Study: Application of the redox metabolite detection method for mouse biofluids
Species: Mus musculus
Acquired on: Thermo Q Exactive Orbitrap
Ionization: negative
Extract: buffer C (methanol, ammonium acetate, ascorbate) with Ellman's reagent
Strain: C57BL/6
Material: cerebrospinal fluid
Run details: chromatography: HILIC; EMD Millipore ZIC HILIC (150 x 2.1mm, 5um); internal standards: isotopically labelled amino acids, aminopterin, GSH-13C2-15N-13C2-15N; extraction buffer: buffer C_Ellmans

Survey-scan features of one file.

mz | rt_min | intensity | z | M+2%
425.003 | 10.22 | 4.2e5 | - | -
350.976 | 10.22 | 3.1e5 | - | -
428.057 | 10.22 | 2.6e5 | 1 | -
277.996 | 10.22 | 2.6e5 | - | -
443.014 | 10.22 | 2.2e5 | - | -
361.039 | 10.22 | 2.0e5 | - | -
641.946 | 10.22 | 1.7e5 | - | -
416.948 | 10.22 | 1.6e5 | - | -
213.002 | 10.22 | 1.3e5 | - | -
364.991 | 10.22 | 1.3e5 | - | -
273.976 | 10.22 | 1.1e5 | - | -
410.960 | 10.22 | 1.1e5 | - | -
637.051 | 10.22 | 1.0e5 | - | -
208.046 | 10.22 | 9.9e4 | - | -
103.004 | 10.22 | 9.5e4 | - | -
347.043 | 10.22 | 8.8e4 | - | -
247.967 | 10.22 | 8.2e4 | - | -
608.974 | 10.22 | 8.1e4 | - | -
505.031 | 10.22 | 7.7e4 | - | -
313.004 | 10.22 | 7.4e4 | - | -
381.970 | 10.22 | 6.9e4 | - | -
655.061 | 10.22 | 6.2e4 | 1 | -
599.020 | 10.22 | 6.1e4 | - | -
184.977 | 10.22 | 6.0e4 | - | -
531.943 | 10.22 | 5.8e4 | - | -
204.999 | 10.22 | 5.8e4 | - | -
385.063 | 10.25 | 1.0e6 | 1 | -
163.025 | 10.25 | 4.8e5 | - | -
405.029 | 10.25 | 4.1e5 | 1 | 59
152.981 | 10.25 | 3.8e5 | - | -
374.042 | 10.25 | 2.4e5 | - | -
147.024 | 10.25 | 1.0e5 | - | -
358.994 | 10.25 | 9.5e4 | - | -
306.969 | 10.25 | 9.0e4 | - | -
619.041 | 10.25 | 8.8e4 | 1 | -
369.058 | 10.25 | 7.3e4 | - | -
263.017 | 10.25 | 7.1e4 | - | -
351.058 | 10.25 | 6.4e4 | - | -
359.044 | 10.25 | 6.4e4 | - | -
344.032 | 10.25 | 6.1e4 | - | -
105.019 | 10.29 | 4.2e5 | - | -
75.009 | 10.29 | 3.3e5 | - | -
171.139 | 10.29 | 2.9e5 | 1 | -
119.035 | 10.29 | 2.2e5 | - | -
80.965 | 10.29 | 2.1e5 | - | -
95.980 | 10.29 | 1.7e5 | - | -
233.155 | 10.29 | 1.5e5 | - | -
161.009 | 10.29 | 1.4e5 | - | -
115.040 | 10.29 | 1.3e5 | - | -
147.037 | 10.29 | 9.5e4 | - | -
371.067 | 10.29 | 5.9e4 | - | -
207.015 | 10.33 | 4.2e5 | - | -
260.993 | 10.33 | 3.2e5 | - | -
570.999 | 10.33 | 3.2e5 | - | -
792.940 | 10.33 | 2.7e5 | - | -
229.987 | 10.33 | 2.3e5 | - | -
276.988 | 10.33 | 2.0e5 | - | -
87.045 | 10.33 | 1.7e5 | - | -
321.986 | 10.33 | 1.4e5 | - | -
350.976 | 10.33 | 1.3e5 | - | -
277.996 | 10.33 | 1.3e5 | - | -
185.112 | 10.33 | 1.2e5 | - | -
332.063 | 10.33 | 8.3e4 | - | -
194.997 | 10.33 | 6.5e4 | - | -
365.976 | 10.33 | 6.4e4 | - | -
365.994 | 10.33 | 6.2e4 | - | -
602.989 | 10.33 | 6.1e4 | - | -
128.035 | 10.36 | 3.2e5 | - | -
157.087 | 10.36 | 1.0e5 | - | -
146.025 | 10.36 | 6.4e4 | - | -
377.018 | 10.38 | 7.0e4 | - | -
143.108 | 10.44 | 6.3e5 | - | -
570.999 | 10.44 | 2.8e5 | - | -
260.993 | 10.44 | 2.7e5 | - | -
350.976 | 10.44 | 1.5e5 | - | -
100.040 | 10.44 | 1.5e5 | - | -
229.987 | 10.44 | 1.3e5 | - | -
321.985 | 10.44 | 1.0e5 | 1 | -
177.004 | 10.44 | 9.5e4 | - | -
277.996 | 10.44 | 8.0e4 | - | -
386.066 | 10.44 | 7.9e4 | - | -
252.994 | 10.47 | 6.3e4 | - | -
133.014 | 10.51 | 3.5e5 | - | -
192.973 | 10.51 | 8.5e4 | - | -
426.938 | 10.54 | 7.1e5 | 1 | 10
105.019 | 10.54 | 6.0e5 | - | -
570.998 | 10.54 | 3.5e5 | 1 | -
375.038 | 10.54 | 3.1e5 | - | -
359.043 | 10.54 | 2.8e5 | - | -
351.058 | 10.54 | 2.2e5 | - | -
332.063 | 10.54 | 1.9e5 | - | -
175.016 | 10.54 | 1.6e5 | - | -
127.004 | 10.54 | 1.6e5 | - | -
276.987 | 10.54 | 1.6e5 | - | -
364.991 | 10.54 | 1.3e5 | - | -
373.039 | 10.54 | 1.1e5 | - | -
295.885 | 10.54 | 1.1e5 | - | -
229.987 | 10.54 | 1.1e5 | - | -
416.947 | 10.54 | 1.0e5 | - | -
362.994 | 10.54 | 7.2e4 | - | -
275.014 | 10.54 | 7.0e4 | - | -
253.002 | 10.54 | 6.2e4 | - | -
365.994 | 10.54 | 6.1e4 | - | -
182.010 | 10.58 | 3.7e5 | - | -
193.035 | 10.58 | 9.1e4 | - | -
380.048 | 10.60 | 9.9e4 | - | -
138.020 | 10.62 | 2.8e5 | - | -
135.971 | 10.65 | 9.7e5 | - | -
570.999 | 10.65 | 8.4e5 | 1 | -
133.014 | 10.65 | 8.3e5 | 1 | -
359.043 | 10.65 | 7.5e5 | - | -
260.993 | 10.65 | 6.3e5 | - | -
138.986 | 10.65 | 5.9e5 | - | -
375.038 | 10.65 | 5.3e5 | - | -
351.058 | 10.65 | 4.8e5 | - | -
229.987 | 10.65 | 4.1e5 | - | -
276.988 | 10.65 | 3.4e5 | - | -
350.976 | 10.65 | 3.0e5 | - | -
321.985 | 10.65 | 2.7e5 | - | -
364.992 | 10.65 | 2.5e5 | - | -
373.039 | 10.65 | 2.3e5 | - | -
275.013 | 10.65 | 2.1e5 | - | -
416.948 | 10.65 | 2.1e5 | - | -
362.994 | 10.65 | 1.8e5 | - | -
391.034 | 10.65 | 1.6e5 | - | -
277.996 | 10.65 | 1.5e5 | - | -
278.999 | 10.65 | 1.5e5 | - | -
365.993 | 10.65 | 1.4e5 | - | -
365.976 | 10.65 | 1.4e5 | - | -
197.007 | 10.65 | 1.2e5 | - | -
261.980 | 10.65 | 1.2e5 | - | -
398.957 | 10.65 | 1.1e5 | - | -
349.042 | 10.65 | 1.1e5 | - | -
197.977 | 10.65 | 1.0e5 | - | -
410.960 | 10.65 | 1.0e5 | - | -
586.994 | 10.65 | 9.0e4 | - | -
381.970 | 10.65 | 7.7e4 | - | -
302.052 | 10.65 | 6.9e4 | - | -
121.030 | 10.69 | 3.1e5 | - | -
156.943 | 10.69 | 1.0e5 | - | -
297.883 | 10.69 | 7.0e4 | - | -
365.037 | 10.76 | 4.4e5 | 1 | -
257.982 | 10.78 | 3.4e5 | 1 | -
570.999 | 10.78 | 1.8e5 | 1 | -
259.985 | 10.78 | 1.0e5 | - | -
568.983 | 10.78 | 9.5e4 | - | -
308.981 | 10.78 | 8.6e4 | - | -
261.949 | 10.80 | 3.1e5 | 1 | -
96.970 | 10.84 | 2.5e5 | - | -
288.976 | 10.84 | 1.3e5 | - | -
206.989 | 10.84 | 9.5e4 | - | -
161.046 | 10.84 | 7.6e4 | - | -
179.056 | 10.87 | 8.6e5 | 1 | -
437.019 | 10.87 | 2.0e5 | - | -
459.001 | 10.87 | 1.5e5 | 1 | -
127.004 | 10.87 | 1.2e5 | - | -
480.983 | 10.87 | 1.1e5 | 1 | -
135.035 | 10.87 | 7.8e4 | - | -
228.984 | 10.87 | 7.0e4 | - | -
116.983 | 10.87 | 6.8e4 | - | -
391.033 | 10.89 | 5.7e5 | 1 | -
351.057 | 10.89 | 2.7e5 | - | -
570.999 | 10.89 | 2.3e5 | - | -
375.038 | 10.89 | 2.3e5 | - | -
390.037 | 10.89 | 1.4e5 | - | -
364.991 | 10.89 | 1.1e5 | 1 | -
332.063 | 10.91 | 6.1e5 | 1 | 2
423.023 | 10.91 | 5.8e5 | 1 | 2
228.997 | 10.91 | 4.5e5 | - | -
157.012 | 10.91 | 2.3e5 | - | -
407.028 | 10.91 | 1.8e5 | 1 | -
422.027 | 10.91 | 1.2e5 | - | -
369.012 | 10.91 | 1.1e5 | - | -
310.989 | 10.91 | 1.1e5 | - | -
547.990 | 10.91 | 9.3e4 | - | -
284.954 | 10.91 | 6.1e4 | - | -
389.018 | 10.91 | 6.0e4 | - | -
261.966 | 10.93 | 1.8e5 | 1 | -
379.966 | 10.95 | 7.5e4 | - | -
128.997 | 10.95 | 6.0e4 | - | -
368.009 | 10.98 | 7.3e5 | - | -
546.987 | 10.98 | 3.0e5 | - | -
372.004 | 10.98 | 2.3e5 | 1 | -
257.981 | 11.02 | 1.0e6 | 1 | 20
426.937 | 11.02 | 4.7e5 | 1 | 13
790.942 | 11.02 | 3.2e5 | - | -
570.998 | 11.02 | 3.1e5 | 1 | -
260.993 | 11.02 | 1.4e5 | - | -
229.987 | 11.02 | 9.3e4 | - | -
276.987 | 11.02 | 9.1e4 | - | -
350.976 | 11.02 | 9.1e4 | - | -
359.043 | 11.02 | 9.0e4 | - | -
175.016 | 11.02 | 8.0e4 | - | -
362.994 | 11.02 | 7.3e4 | - | -
416.947 | 11.02 | 7.3e4 | - | -
767.980 | 11.02 | 6.7e4 | - | -
101.061 | 11.09 | 1.7e5 | - | -
135.971 | 11.16 | 8.9e5 | - | -
426.938 | 11.16 | 8.4e5 | 1 | 14
570.999 | 11.16 | 5.0e5 | 1 | -
